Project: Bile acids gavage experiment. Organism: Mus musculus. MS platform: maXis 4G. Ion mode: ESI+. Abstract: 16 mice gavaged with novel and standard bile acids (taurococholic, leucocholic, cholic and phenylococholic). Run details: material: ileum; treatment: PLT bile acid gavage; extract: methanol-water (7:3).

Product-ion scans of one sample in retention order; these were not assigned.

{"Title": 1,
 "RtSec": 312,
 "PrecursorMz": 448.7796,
 "masses": [145.1032,159.1197,173.1416,193.1226,195.1424,199.1516,337.2440,353.2402,355.2625,356.2629,373.2737,374.2752,429.2305,447.2401],
 "heights": [8,18,9,7,8,9,17,23,57,9,29,10,18,100]}

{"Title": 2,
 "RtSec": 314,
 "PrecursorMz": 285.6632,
 "masses": [95.0901,105.0741,133.1073,145.1016,159.1183,161.1322,197.1088,199.1474,215.1192,224.1267,251.0909,269.1059,271.1200,283.1220],
 "heights": [51,43,48,44,69,38,31,52,100,43,30,31,37,31]}

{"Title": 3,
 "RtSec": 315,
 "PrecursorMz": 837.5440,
 "masses": [355.2603,429.2590,430.2632,431.2733,432.2791,447.2697,449.2875],
 "heights": [1,100,25,44,7,2,1]}

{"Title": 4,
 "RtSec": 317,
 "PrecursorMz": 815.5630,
 "masses": [335.2338,337.2496,353.2467,354.2508,355.2604,371.2553,372.2598,373.2709,374.2721,389.2672,390.2727,391.2794,407.2775,408.2836],
 "heights": [22,8,100,22,36,91,26,49,7,85,19,18,74,16]}

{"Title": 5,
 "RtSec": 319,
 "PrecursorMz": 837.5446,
 "masses": [86.1025,120.0855,186.0865,214.1188,374.2780,429.2588,430.2646,431.2747,432.2764,447.2345,447.2720,448.2838,449.2716,554.2440],
 "heights": [2,4,2,1,2,100,34,70,13,2,12,2,2,2]}

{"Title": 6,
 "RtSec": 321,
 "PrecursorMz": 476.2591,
 "masses": [247.1701,355.2602,356.2650,373.2732,374.2754,401.2490,428.2713,429.2290,432.2840,433.2750,447.2404,448.2443,465.2520,466.2547],
 "heights": [14,91,26,100,21,7,16,10,15,8,32,9,69,20]}

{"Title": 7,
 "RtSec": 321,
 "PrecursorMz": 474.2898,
 "masses": [247.1672,355.2606,356.2644,373.2720,374.2758,411.2166,428.2665,428.7710,431.2757,432.2802,447.2386,449.2860,465.2518,466.2533],
 "heights": [9,71,15,74,14,9,23,10,100,43,32,13,60,12]}

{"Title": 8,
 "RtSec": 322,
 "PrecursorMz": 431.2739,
 "masses": [105.0763,133.1061,145.1037,147.1196,159.1165,213.1661,355.2601,356.2654,373.2785,393.2103,411.2166,412.2238,429.2303,431.2739],
 "heights": [2,2,3,3,3,3,15,5,2,4,11,7,17,100]}

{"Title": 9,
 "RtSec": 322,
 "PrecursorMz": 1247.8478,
 "masses": [373.2716,426.3194,427.3222,429.2580,431.2739,432.2776,817.5800,818.5846,819.5874,835.6119,837.5471,839.5619,840.5654,841.5683],
 "heights": [5,10,6,5,24,6,12,17,8,7,6,100,52,14]}

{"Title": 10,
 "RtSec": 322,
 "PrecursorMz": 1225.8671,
 "masses": [355.2609,356.2651,373.2715,374.2742,391.2820,392.2853,781.5590,799.5691,800.5732,815.5640,817.5800,818.5832,819.5861,820.5908],
 "heights": [7,2,39,10,5,2,2,11,6,2,100,54,15,3]}

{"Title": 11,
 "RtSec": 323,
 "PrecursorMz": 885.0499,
 "masses": [355.2592,373.2741,374.2756,631.9091,632.4114,632.9121,633.4193,633.9150,817.5808,818.5848,836.5527,837.0560,855.5221,856.5328],
 "heights": [27,71,20,13,100,73,30,16,41,25,19,20,51,29]}

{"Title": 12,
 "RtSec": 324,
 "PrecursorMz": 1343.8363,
 "masses": [431.2743,839.5622,840.5648,841.5692,842.5713,1247.8539],
 "heights": [3,100,49,15,2,1]}

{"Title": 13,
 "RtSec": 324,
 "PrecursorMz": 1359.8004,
 "masses": [540.3317,540.3804,541.3238,541.3967,853.5132,855.5295,856.5305,857.5370,858.5446,873.5332,1263.8195,1264.8236,1265.8163,1359.8181],
 "heights": [2,3,2,2,1,100,54,14,4,3,11,13,3,2]}

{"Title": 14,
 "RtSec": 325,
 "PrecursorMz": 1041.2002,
 "masses": [373.2720,632.4109,632.9127,633.4152,633.9177,817.5807,818.5853,819.5894,836.5568,837.0579,837.5632,838.0602,855.5299,856.5328],
 "heights": [22,100,84,36,13,64,34,12,58,62,35,14,68,35]}

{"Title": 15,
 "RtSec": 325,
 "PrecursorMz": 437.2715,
 "masses": [173.1332,199.1465,213.1692,245.1495,355.2609,356.2674,373.2668,407.1652,408.1705,409.1786,410.1773,425.1884,427.1930,428.1910],
 "heights": [5,5,7,6,100,19,4,7,6,26,11,5,19,8]}

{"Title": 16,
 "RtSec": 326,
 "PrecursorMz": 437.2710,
 "masses": [131.0854,159.1164,213.1642,245.1510,355.2617,356.2672,357.2709,407.1649,409.1816,410.1839,425.1873,426.1967,427.1927,428.1915],
 "heights": [6,5,8,7,100,18,7,4,27,5,6,4,19,5]}

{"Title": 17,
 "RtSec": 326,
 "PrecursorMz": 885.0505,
 "masses": [355.2606,373.2721,374.2759,391.2814,632.4115,632.9140,633.4174,633.9136,817.5798,818.5823,836.5474,837.0579,855.5309,856.5290],
 "heights": [35,63,18,12,100,91,35,15,55,28,17,24,72,37]}

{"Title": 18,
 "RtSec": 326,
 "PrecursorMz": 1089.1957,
 "masses": [373.2704,632.4089,632.9169,799.5765,817.5823,818.5881,819.5891,836.5577,837.0599,837.5574,838.0596,855.5253,856.5317,857.5445],
 "heights": [42,33,32,13,100,53,21,47,43,33,18,42,27,9]}

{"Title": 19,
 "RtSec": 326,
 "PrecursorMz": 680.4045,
 "masses": [337.2500,355.2621,356.2643,373.2723,374.2735,391.2830,428.2668,437.2739,465.2500,623.4095,623.9096,632.4099,632.9124,633.4152],
 "heights": [4,100,25,84,27,8,5,5,8,6,8,23,19,8]}

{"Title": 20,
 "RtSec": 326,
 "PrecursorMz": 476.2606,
 "masses": [245.1521,337.2490,355.2612,356.2645,357.2640,373.2709,374.2751,410.2573,432.2787,447.2391,448.2443,465.2505,466.2527,467.2585],
 "heights": [3,4,100,26,4,5,3,2,5,27,4,52,16,3]}

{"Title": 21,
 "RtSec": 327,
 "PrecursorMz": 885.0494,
 "masses": [355.2587,373.2719,374.2780,431.2733,632.4129,632.9141,633.4229,817.5802,818.5850,837.0584,837.5562,855.5247,856.5342,857.5571],
 "heights": [36,78,18,14,100,83,33,48,25,14,18,77,36,15]}

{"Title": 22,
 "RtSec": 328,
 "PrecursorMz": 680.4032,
 "masses": [355.2611,356.2650,357.2650,373.2735,374.2742,375.2874,391.2788,419.2632,465.2480,623.9070,624.4066,632.4096,632.9089,633.4141],
 "heights": [100,27,5,74,31,6,7,6,10,7,5,15,13,7]}

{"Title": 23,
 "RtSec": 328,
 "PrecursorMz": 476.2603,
 "masses": [337.2522,355.2617,356.2645,357.2670,373.2740,429.2343,432.2800,447.2384,448.2494,449.2573,465.1880,465.2514,466.2520,467.2558],
 "heights": [3,100,29,5,10,3,3,21,7,2,2,62,16,4]}

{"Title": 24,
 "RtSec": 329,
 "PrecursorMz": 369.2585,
 "masses": [133.1029,137.0631,137.0995,145.1051,159.1203,172.1234,183.1196,185.0997,197.1331,229.1869,239.1812,255.2080,268.9546,369.2575],
 "heights": [16,8,9,17,12,8,9,6,6,7,7,8,6,100]}

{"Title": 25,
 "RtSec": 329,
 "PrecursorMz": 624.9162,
 "masses": [86.1017,355.2611,356.2632,357.2782,373.2715,374.2788,431.2759,447.2407,453.2656,465.2516,466.2576,483.2585,622.0278,623.0316],
 "heights": [2,24,6,7,7,2,3,3,2,10,2,3,100,22]}

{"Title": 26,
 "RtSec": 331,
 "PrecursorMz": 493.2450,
 "masses": [355.2642,356.2641,393.2099,417.2367,429.2390,431.2832,432.2805,447.2387,448.2476,449.2421,463.2349,465.2506,466.2519,483.2660],
 "heights": [27,13,13,11,18,23,12,96,15,13,16,100,41,22]}

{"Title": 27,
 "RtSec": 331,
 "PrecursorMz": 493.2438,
 "masses": [183.1847,199.1446,255.1695,355.2567,411.2295,431.2700,432.3105,435.2505,447.2353,448.2419,465.2491,466.2551,477.3097,483.2718],
 "heights": [19,10,13,17,10,21,10,11,63,40,100,19,9,16]}

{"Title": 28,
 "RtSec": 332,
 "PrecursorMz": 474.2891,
 "masses": [147.1166,159.1187,337.2467,355.2613,356.2641,373.2695,431.2724,432.2754,447.2393,448.2404,449.2792,465.2511,466.2561,467.2638],
 "heights": [5,4,4,100,29,6,28,12,22,7,5,47,14,6]}

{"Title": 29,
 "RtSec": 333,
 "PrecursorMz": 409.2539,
 "masses": [95.0893,107.0879,119.0934,135.1233,145.1098,159.1175,199.1513,203.1503,221.1537,223.1447,229.2042,291.1150,355.2661,409.2554],
 "heights": [30,32,36,52,23,24,43,21,25,35,22,24,60,100]}

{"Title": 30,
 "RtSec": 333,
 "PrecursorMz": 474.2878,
 "masses": [355.2626,356.2686,357.2753,429.2517,431.2760,432.2745,447.2412,448.2372,449.2543,450.2644,465.2498,466.2652,467.2627,472.3029],
 "heights": [100,35,22,9,78,14,31,11,90,13,65,20,16,16]}

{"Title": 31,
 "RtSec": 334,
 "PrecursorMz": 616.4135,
 "masses": [135.1204,161.1364,313.1500,355.2588,357.2767,358.2807,387.2567,415.2854,431.2713,447.2392,465.2513,466.2534,483.2625,484.2605],
 "heights": [5,7,5,4,100,26,5,4,5,17,45,11,17,5]}

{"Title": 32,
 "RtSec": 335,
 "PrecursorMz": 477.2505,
 "masses": [145.1046,213.1685,355.2644,395.2154,413.2373,414.2384,429.2357,431.2428,432.2562,447.2385,449.2543,450.2617,465.2568,468.2734],
 "heights": [6,4,22,10,12,5,5,49,10,14,100,25,13,4]}

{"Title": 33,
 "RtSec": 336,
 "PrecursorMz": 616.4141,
 "masses": [195.1455,221.1550,313.1524,325.1469,326.1583,357.2767,358.2835,431.2864,432.2744,447.2411,449.2367,465.2487,466.2531,483.2593],
 "heights": [10,11,22,20,10,100,14,8,8,21,10,60,17,20]}

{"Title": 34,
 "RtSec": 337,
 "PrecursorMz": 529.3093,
 "masses": [172.0717,199.1805,275.1148,303.1136,319.2413,355.2595,371.2187,431.2738,432.2788,433.2727,449.2886,450.2903,527.2958,529.3133],
 "heights": [3,6,4,4,3,6,4,100,27,3,8,4,4,31]}

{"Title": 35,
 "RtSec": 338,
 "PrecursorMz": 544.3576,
 "masses": [135.0079,145.1020,170.0604,355.2636,395.1104,409.1931,413.2737,426.1814,431.2700,453.2532,465.2473,526.3549,542.3348,544.3587],
 "heights": [6,6,4,8,4,5,8,6,6,8,8,7,6,100]}

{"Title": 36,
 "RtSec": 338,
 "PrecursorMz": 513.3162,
 "masses": [121.1039,126.0244,147.1196,183.1139,210.1281,215.1804,225.1694,226.1720,257.1611,327.1928,355.2615,356.2636,511.3021,513.3190],
 "heights": [11,22,20,11,10,12,10,10,11,22,11,10,13,100]}

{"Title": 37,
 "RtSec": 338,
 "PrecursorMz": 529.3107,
 "masses": [172.0759,199.1808,213.1636,275.1172,303.1069,355.2656,429.2127,431.2753,432.2387,432.2793,433.2823,449.2840,527.2921,529.3058],
 "heights": [4,6,5,5,6,14,4,100,5,31,5,8,7,7]}

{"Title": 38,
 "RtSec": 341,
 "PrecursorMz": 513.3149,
 "masses": [126.0256,174.1433,180.1074,184.0713,208.0670,327.1956,337.2567,355.2647,447.2385,462.2616,510.2541,511.2570,511.3056,513.3196],
 "heights": [8,5,6,8,7,11,6,6,6,7,17,10,21,100]}

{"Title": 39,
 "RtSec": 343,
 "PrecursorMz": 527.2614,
 "masses": [86.1011,109.1085,156.0843,184.0720,197.0854,213.1592,229.1642,247.1320,279.1098,285.1555,429.2602,431.2768,432.2772,449.2853],
 "heights": [4,5,4,4,5,6,4,5,5,5,7,100,30,5]}

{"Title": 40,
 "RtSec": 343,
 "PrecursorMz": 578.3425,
 "masses": [97.0666,187.1454,188.0699,227.1392,337.2521,355.2649,413.2668,414.2674,431.2774,502.3347,504.3202,556.2614,560.3290,578.3436],
 "heights": [2,2,7,2,3,2,11,2,5,2,2,2,6,100]}

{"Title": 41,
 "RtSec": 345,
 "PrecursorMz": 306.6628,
 "masses": [93.0723,95.0906,122.0756,123.0835,124.0844,135.0876,151.0782,152.0778,162.0683,189.0872,191.1067,205.1187,213.0900,263.9035],
 "heights": [4,11,3,16,4,5,100,5,3,3,8,3,4,5]}

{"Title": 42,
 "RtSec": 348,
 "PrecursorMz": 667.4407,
 "masses": [231.0918,242.1539,279.2315,335.1871,337.2341,338.2424,353.1982,354.2006,355.1982,371.2086,372.2111,373.2140,622.0256,667.4369],
 "heights": [4,2,2,6,11,2,100,17,6,97,22,4,3,2]}

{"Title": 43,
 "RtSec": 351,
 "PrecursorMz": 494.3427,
 "masses": [85.0344,110.0749,123.0477,144.1050,156.0824,184.0771,305.2459,333.2410,334.2359,429.2313,435.2785,447.2430,465.2484,494.3449],
 "heights": [41,16,87,15,13,24,18,100,19,17,15,25,29,84]}

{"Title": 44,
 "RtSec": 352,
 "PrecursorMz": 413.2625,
 "masses": [95.0906,107.0904,133.1027,143.0908,145.0561,147.1170,170.9147,177.1069,189.1647,199.1518,242.0732,370.8765,388.2763,413.2632],
 "heights": [10,8,6,4,4,8,4,5,6,4,5,5,5,100]}

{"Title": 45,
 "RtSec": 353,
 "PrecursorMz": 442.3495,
 "masses": [85.0338,95.0911,107.0865,109.1064,119.0931,121.1065,133.1030,137.1377,144.1053,147.1198,149.1342,161.1340,227.1784,442.3513],
 "heights": [100,16,5,13,6,5,9,6,32,6,5,5,4,79]}

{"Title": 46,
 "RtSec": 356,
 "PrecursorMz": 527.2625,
 "masses": [86.1003,110.0728,159.0905,172.0766,184.0710,195.0853,287.0966,308.1726,341.3061,386.1974,431.2758,432.2740,433.2926,525.2994],
 "heights": [9,7,8,8,9,9,8,8,8,9,100,26,7,8]}

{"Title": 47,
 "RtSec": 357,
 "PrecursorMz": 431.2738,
 "masses": [91.0561,95.0941,109.1062,147.1174,155.0833,203.1497,227.1797,238.2514,240.1875,251.1444,254.1480,351.8357,353.2354,431.2735],
 "heights": [6,6,5,7,8,5,5,5,5,5,5,5,5,100]}

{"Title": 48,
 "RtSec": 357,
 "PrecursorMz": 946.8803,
 "masses": [188.1071,242.1483,290.0784,342.2033,374.1378,413.2898,455.2983,483.3067,519.2507,912.0614,914.7266,929.0964,943.9903,944.9882],
 "heights": [7,9,7,8,7,7,10,9,7,7,7,9,100,16]}

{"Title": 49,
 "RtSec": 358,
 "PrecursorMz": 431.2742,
 "masses": [103.0606,119.0903,143.0868,145.1044,147.1180,159.1221,160.1365,175.0405,195.1688,228.1516,237.1520,326.9231,338.0594,431.2776],
 "heights": [5,10,7,5,11,7,6,5,6,5,5,6,6,100]}

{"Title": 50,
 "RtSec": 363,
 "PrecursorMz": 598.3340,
 "masses": [162.0572,175.1473,190.0517,191.0573,199.1513,208.0627,209.0655,227.1428,337.2470,355.2608,356.2633,423.2479,462.2636,463.2707],
 "heights": [100,8,63,12,13,90,8,10,19,46,27,8,21,10]}

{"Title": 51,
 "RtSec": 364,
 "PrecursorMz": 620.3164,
 "masses": [148.0052,230.0437,231.0475,393.9712,395.2531,413.2639,476.0006,477.9860,502.2570,540.0002,558.0130,558.1693,618.1794,620.3182],
 "heights": [17,100,13,8,12,16,9,7,7,22,8,7,7,29]}

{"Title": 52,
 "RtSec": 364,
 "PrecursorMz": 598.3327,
 "masses": [162.0572,190.0533,191.0547,208.0608,209.0677,209.1335,214.1661,241.1554,319.2428,337.2551,355.2651,356.2663,462.2634,463.2706],
 "heights": [79,45,17,100,15,17,9,9,10,43,63,12,51,16]}

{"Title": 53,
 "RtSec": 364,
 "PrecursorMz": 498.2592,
 "masses": [125.0057,137.1002,161.1328,184.0740,185.0795,186.0757,217.0813,217.1606,335.2590,336.2537,357.2289,383.6864,437.2039,455.2132],
 "heights": [13,4,4,100,26,6,4,6,6,4,4,4,7,14]}

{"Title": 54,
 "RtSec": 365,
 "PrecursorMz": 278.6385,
 "masses": [104.1111,109.1068,112.9944,131.0037,149.0148,154.9446,172.9553,184.0755,185.0755,190.9618,198.9720,216.9822,228.9767,269.1092],
 "heights": [40,9,17,14,15,8,13,100,10,11,15,24,16,10]}

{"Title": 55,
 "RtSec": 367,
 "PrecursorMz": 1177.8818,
 "masses": [339.2650,357.2778,358.2815,359.2840,375.2878,376.2925,393.2983,394.3016,749.5703,750.5789,767.5830,785.5901,786.5961,787.6041],
 "heights": [2,100,26,3,34,9,6,1,3,2,1,14,6,2]}

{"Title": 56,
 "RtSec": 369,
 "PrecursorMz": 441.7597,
 "masses": [135.1202,149.1360,161.1376,189.1630,211.1431,299.2603,300.2659,337.2481,357.2755,369.2818,370.2807,387.3037,429.1776,439.2704],
 "heights": [18,28,20,19,19,81,31,23,30,100,20,18,33,17]}

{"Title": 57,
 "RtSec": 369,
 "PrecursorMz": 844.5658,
 "masses": [104.1140,228.1213,311.2571,312.2581,434.2641,435.2646,452.2757,453.2753,454.2753,456.3177,494.3150,495.3344,516.2938,516.3277],
 "heights": [8,7,73,13,36,10,100,11,11,8,11,7,17,8]}

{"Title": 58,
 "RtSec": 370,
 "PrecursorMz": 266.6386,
 "masses": [86.1046,104.1109,112.9969,125.0029,136.9337,149.0150,154.9451,162.9490,184.0742,190.9613,198.9695,216.9787,228.9733,240.1001],
 "heights": [12,16,8,17,8,16,16,7,100,23,10,32,8,8]}

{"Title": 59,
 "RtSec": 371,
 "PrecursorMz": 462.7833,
 "masses": [104.1113,184.0723,240.0977,267.1404,276.1455,357.2787,358.2748,413.2310,414.2332,431.2435,447.1825,449.2564,450.2574,462.7889],
 "heights": [28,81,36,23,23,47,13,19,15,59,18,100,25,16]}

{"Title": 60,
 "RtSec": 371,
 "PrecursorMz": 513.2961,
 "masses": [86.0990,104.1110,118.0908,124.0419,146.9845,311.2558,355.2600,357.2754,415.2791,416.2854,433.2937,457.2310,458.2359,462.2566],
 "heights": [3,40,3,13,7,7,5,5,26,9,10,100,6,2]}

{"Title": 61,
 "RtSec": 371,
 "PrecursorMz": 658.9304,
 "masses": [104.1163,265.1749,357.2746,358.2830,415.2815,449.2557,462.7834,463.2849,463.7852,467.2648,476.3118,482.3259,494.3167,495.3213],
 "heights": [3,14,25,11,11,18,100,33,10,9,9,4,17,6]}

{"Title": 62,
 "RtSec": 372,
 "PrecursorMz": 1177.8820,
 "masses": [339.2666,357.2773,358.2813,359.2878,375.2872,376.2922,393.2984,394.3043,767.5823,768.5809,785.5916,786.5948,787.5991,788.5964],
 "heights": [3,100,24,4,49,13,6,3,8,3,71,38,10,2]}

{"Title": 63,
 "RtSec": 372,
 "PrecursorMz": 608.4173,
 "masses": [167.1113,215.1792,339.2715,340.2728,357.2777,358.2823,359.2847,431.2447,449.2591,450.2559,467.2709,468.2668,590.4050,608.4146],
 "heights": [5,3,4,3,100,23,4,3,9,4,8,3,3,3]}

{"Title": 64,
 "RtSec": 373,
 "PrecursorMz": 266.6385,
 "masses": [104.1115,125.0035,131.0052,145.1016,149.0191,166.0650,172.9551,184.0748,185.0771,190.9632,192.9617,198.9714,216.9805,228.9789],
 "heights": [20,8,15,10,16,10,19,100,11,30,10,18,37,44]}

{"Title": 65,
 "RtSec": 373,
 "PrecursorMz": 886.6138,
 "masses": [104.1108,184.0747,357.2680,476.3044,490.2790,493.3210,494.3214,495.3252,496.2414,496.3239,516.3101,517.3049,540.3107,752.9658],
 "heights": [12,19,4,8,5,4,100,23,4,9,7,4,4,4]}

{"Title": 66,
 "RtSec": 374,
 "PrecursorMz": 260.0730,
 "masses": [130.0688,154.9464,159.0695,172.9559,190.9647,200.0712,202.0316,203.0396,204.0464,216.0500,217.0517,230.0264,245.0513,246.0551],
 "heights": [19,24,23,16,60,20,15,59,15,80,15,27,100,21]}

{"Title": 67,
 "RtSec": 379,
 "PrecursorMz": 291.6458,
 "masses": [104.1108,112.9938,125.0020,131.0030,149.0100,162.9443,180.9565,181.0251,184.0745,190.9635,216.9772,228.9747,240.1002,241.1007],
 "heights": [31,8,27,9,9,8,13,10,100,17,17,14,12,9]}

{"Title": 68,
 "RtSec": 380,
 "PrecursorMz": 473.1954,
 "masses": [86.0320,110.0685,136.9346,154.9478,172.9551,190.9640,192.9575,210.9683,228.9754,319.1921,337.2044,337.2722,455.1864,473.1956],
 "heights": [11,10,16,14,23,50,13,14,34,28,47,21,14,100]}

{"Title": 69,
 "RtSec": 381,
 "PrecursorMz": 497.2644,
 "masses": [104.1101,146.0018,184.0746,185.0787,195.0040,337.2730,359.2577,439.2199,457.2305,458.2357,473.1960,474.1956,494.3274,495.3121],
 "heights": [7,3,25,4,5,20,3,12,100,4,22,6,4,8]}

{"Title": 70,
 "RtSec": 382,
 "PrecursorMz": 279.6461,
 "masses": [86.1015,104.1109,112.9948,125.0028,131.0049,136.9341,149.0146,172.9543,180.9592,184.0748,190.9638,198.9687,216.9793,228.9791],
 "heights": [8,31,16,17,9,8,12,10,8,100,20,11,35,18]}

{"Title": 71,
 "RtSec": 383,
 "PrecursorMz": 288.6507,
 "masses": [86.1014,91.0608,104.1137,125.0029,131.0013,140.9864,181.0228,184.0740,214.9407,237.9912,240.1007,256.0047,259.0114,274.0147],
 "heights": [19,11,13,23,13,11,14,100,37,10,22,41,11,23]}

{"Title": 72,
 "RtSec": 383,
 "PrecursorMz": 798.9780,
 "masses": [104.1112,105.1147,184.0756,483.2449,484.2471,520.3381,521.3398,539.3135,539.8203,542.3199,543.3226,544.3268,566.3184,798.9769],
 "heights": [69,5,3,8,3,31,11,12,4,100,24,6,3,36]}

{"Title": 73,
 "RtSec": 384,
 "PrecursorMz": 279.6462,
 "masses": [104.1113,112.9945,125.0029,136.9326,149.0160,172.9545,180.9596,184.0743,190.9629,192.9579,198.9688,216.9784,228.9786,240.1013],
 "heights": [31,12,13,7,12,7,8,100,16,6,10,34,15,6]}

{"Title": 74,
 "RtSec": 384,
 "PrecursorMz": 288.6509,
 "masses": [86.1033,95.0903,104.1111,125.0038,136.9351,163.0213,169.0158,184.0755,190.9655,198.9697,216.9807,228.9807,240.0988,256.0052],
 "heights": [12,12,42,19,11,10,10,100,14,10,10,16,19,13]}

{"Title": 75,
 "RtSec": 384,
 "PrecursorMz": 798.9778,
 "masses": [104.1104,106.1084,184.0773,483.2506,520.3378,521.3399,540.8027,542.3220,543.3253,544.3314,566.3077,568.3352,591.3231,798.9742],
 "heights": [73,5,16,12,69,14,7,100,25,9,7,8,8,10]}

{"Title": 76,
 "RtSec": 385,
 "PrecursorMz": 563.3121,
 "masses": [86.1027,104.1106,184.0752,313.2723,385.2662,455.1826,473.1932,502.3256,503.1752,507.1846,507.2477,520.3447,521.1989,526.2791],
 "heights": [12,100,24,8,6,8,21,9,6,7,91,7,9,13]}

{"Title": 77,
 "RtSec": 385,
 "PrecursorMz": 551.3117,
 "masses": [104.1109,157.1009,184.0739,240.0996,313.2700,337.2762,438.2820,474.2177,502.3256,505.2328,520.3346,526.3181,542.3093,551.3101],
 "heights": [100,10,35,18,32,11,9,10,12,19,27,11,14,10]}

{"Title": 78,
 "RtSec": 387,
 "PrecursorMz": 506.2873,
 "masses": [104.1112,184.0752,185.0768,258.1095,313.2746,325.2753,337.2723,445.2295,449.1942,450.1958,467.2051,468.2093,490.3273,504.3251],
 "heights": [30,100,4,5,8,2,10,2,4,2,4,2,6,2]}

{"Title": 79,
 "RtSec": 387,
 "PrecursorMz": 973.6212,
 "masses": [104.1105,184.0762,313.2700,459.2461,478.2893,496.3394,502.3318,508.3388,518.3220,520.3387,521.3395,522.2916,542.3189,543.3245],
 "heights": [12,17,3,5,3,9,3,4,18,100,26,3,8,4]}

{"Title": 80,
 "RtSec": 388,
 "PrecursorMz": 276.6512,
 "masses": [104.1089,118.9218,125.0003,133.1058,136.9342,149.0160,167.0248,172.9552,184.0750,190.9615,192.9623,198.9666,216.9817,228.9813],
 "heights": [23,12,22,17,15,17,9,17,100,34,12,18,13,21]}

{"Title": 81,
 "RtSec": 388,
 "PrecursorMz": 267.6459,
 "masses": [104.1122,112.9947,125.0034,136.9336,154.9433,172.9548,181.0269,184.0746,185.0753,190.9636,198.9678,216.9794,228.9791,240.0984],
 "heights": [10,12,25,10,9,7,14,100,8,15,16,31,15,16]}

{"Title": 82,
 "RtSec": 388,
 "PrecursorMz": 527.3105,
 "masses": [104.1112,146.9852,184.0749,240.0978,313.2739,337.2751,338.2761,341.3080,459.2473,471.2425,473.1904,483.2455,518.3232,527.3157],
 "heights": [100,10,50,46,29,35,12,7,17,46,12,12,8,11]}

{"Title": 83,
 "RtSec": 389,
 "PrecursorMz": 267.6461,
 "masses": [104.1118,125.0028,136.9320,154.9447,162.9496,180.9598,181.0277,184.0741,190.9644,198.9678,216.9784,228.9771,240.1002,258.0421],
 "heights": [21,51,10,7,9,6,7,100,18,11,27,7,29,9]}

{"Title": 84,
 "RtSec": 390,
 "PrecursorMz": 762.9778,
 "masses": [104.1110,184.0732,391.2428,392.2460,393.2556,459.2427,496.3337,497.3434,510.3432,515.3041,518.3178,519.3191,520.3382,762.9739],
 "heights": [21,34,24,9,10,16,34,11,5,5,100,16,12,7]}

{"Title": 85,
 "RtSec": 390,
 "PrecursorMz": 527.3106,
 "masses": [104.1114,155.0117,184.0747,195.0076,240.0992,313.2704,337.2740,341.3024,387.2867,469.2723,471.2454,483.2435,496.3391,502.3296],
 "heights": [97,14,100,18,38,26,76,20,41,27,22,19,13,16]}

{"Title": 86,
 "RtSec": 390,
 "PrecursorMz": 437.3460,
 "masses": [95.0878,112.0919,115.0891,116.0749,119.0927,130.1005,158.0949,159.1004,175.1209,377.3123,378.2991,420.3211,421.3237,437.3448],
 "heights": [12,21,7,32,6,11,58,5,74,9,19,11,7,100]}

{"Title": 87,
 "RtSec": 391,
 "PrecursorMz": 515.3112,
 "masses": [86.1019,104.1116,146.9839,164.9920,184.0727,240.0978,313.2730,314.2791,335.2505,359.1833,457.2124,459.2463,460.2487,513.3178],
 "heights": [4,8,59,2,8,9,55,3,4,1,1,100,6,8]}

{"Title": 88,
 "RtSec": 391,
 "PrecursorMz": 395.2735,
 "masses": [85.0342,104.1134,110.0744,111.0526,111.0820,147.1154,156.0787,217.1937,239.1330,240.0890,331.2164,392.2491,393.2588,395.2744],
 "heights": [8,3,4,3,4,3,7,5,3,5,6,3,100,72]}

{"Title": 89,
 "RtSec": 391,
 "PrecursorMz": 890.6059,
 "masses": [146.9850,184.0756,313.2740,437.3492,454.2904,459.2474,460.2472,496.3384,497.3375,518.2363,518.3176,519.2719,519.3211,520.3168],
 "heights": [5,15,7,9,5,20,7,10,5,3,100,4,36,4]}

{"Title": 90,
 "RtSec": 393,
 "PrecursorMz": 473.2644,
 "masses": [120.9701,164.0115,195.0045,308.9443,313.2730,314.2748,326.9564,353.2633,364.9674,415.2186,433.2307,434.2354,449.1961,467.2065],
 "heights": [3,2,4,3,25,3,2,2,2,13,100,5,9,7]}

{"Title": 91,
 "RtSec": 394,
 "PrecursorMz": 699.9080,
 "masses": [104.1061,184.0759,198.0493,282.2753,313.2708,314.2774,393.2384,436.2822,437.2757,454.2927,455.2914,476.2729,496.3454,518.3169],
 "heights": [4,12,4,5,63,18,8,18,6,100,21,6,6,5]}
